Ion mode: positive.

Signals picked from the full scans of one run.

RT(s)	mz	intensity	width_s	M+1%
71	581.917	1.2e1	7	-
72	298.098	1.1e1	6	-
72	282.065	1.1e1	6	-
73	126.979	1.5e1	13	-
73	140.960	1.4e1	6	-
74	128.960	1.7e1	21	-
74	138.984	1.0e1	14	-
74	110.014	5.1e0	12	-
78	130.972	1.1e1	7	-
79	128.037	8.5e0	7	-
80	114.965	1.5e1	10	-
80	127.973	6.1e0	8	-
80	153.135	6.1e0	13	-
80	147.078	4.8e0	6	-
81	189.050	1.0e1	6	-
81	386.861	8.1e0	8	-
82	115.046	1.1e1	8	-
82	145.058	7.1e0	12	-
82	113.948	5.9e0	13	-
83	130.978	1.4e1	6	-
83	259.963	1.3e1	5	-
83	191.987	8.8e0	7	-
83	130.059	8.1e0	4	-
84	113.971	1.6e1	7	-
84	137.971	1.5e1	13	-
84	124.962	1.1e1	6	-
85	142.997	1.9e1	7	-
85	182.970	1.5e1	6	-
85	133.984	1.0e1	5	-
85	300.892	5.1e0	7	-
85	112.962	5.1e0	8	-
86	125.978	1.4e1	16	-
87	271.984	1.0e1	8	-
89	131.042	1.2e1	4	-
89	144.966	6.1e0	7	-
90	227.988	1.1e1	12	-
91	455.014	1.5e1	7	-
91	157.019	1.1e1	5	-
92	359.962	1.6e1	6	-
92	361.951	1.6e1	5	-
92	422.994	1.1e1	6	-
92	153.967	5.1e0	11	-
93	221.097	1.3e1	8	-
93	110.983	9.1e0	6	-
93	128.033	8.1e0	16	-
94	412.037	1.4e1	7	-
94	114.045	1.2e1	5	-
94	453.030	1.2e1	7	-
95	145.058	1.5e1	6	-
95	236.963	9.1e0	8	-
95	127.047	8.1e0	4	-
95	124.961	7.1e0	9	-
95	113.946	6.1e0	8	-
96	128.963	1.2e1	9	-
97	126.974	8.1e0	6	-
98	147.960	1.7e1	8	-
99	366.105	1.1e1	6	-
100	187.934	7.1e0	8	-
100	129.027	6.1e0	13	-
100	272.886	6.1e0	8	-
101	519.943	3.1e0	10	-
103	233.981	1.9e1	12	-
103	225.987	1.5e1	8	-
103	223.076	1.3e1	11	-
103	117.023	1.3e1	9	-
103	189.049	1.2e1	6	-
103	383.861	7.1e0	7	-
104	404.980	1.6e1	6	-
104	573.898	1.4e1	7	-
104	518.916	1.0e1	9	-
104	453.869	1.0e1	12	-
108	221.104	9.7e0	12	-
108	179.080	8.3e0	6	-
108	401.893	3.0e0	8	-
109	368.879	6.1e0	7	-
110	182.971	1.7e1	17	-
110	126.979	1.1e1	8	-
111	137.971	1.8e1	10	-
111	298.097	9.1e0	10	-
111	124.966	4.1e0	6	-
111	102.510	4.1e0	6	-
113	146.966	1.6e1	28	-
113	130.055	7.1e0	17	-
113	112.961	4.4e0	13	-
116	223.074	1.2e1	11	-
117	100.015	1.4e1	17	-
118	156.975	9.1e0	11	-
119	388.866	1.2e1	12	-
119	124.966	6.1e0	13	-
120	100.968	1.7e1	8	-
120	281.067	1.4e1	19	-
120	102.975	6.1e0	9	-
122	382.856	1.7e1	6	-
122	101.017	1.0e1	3	-
122	153.135	9.1e0	9	-
123	116.976	8.5e0	9	-
124	128.041	6.1e0	5	-
126	110.983	9.1e0	9	-
126	116.956	8.7e0	8	-
126	113.946	8.0e0	11	-
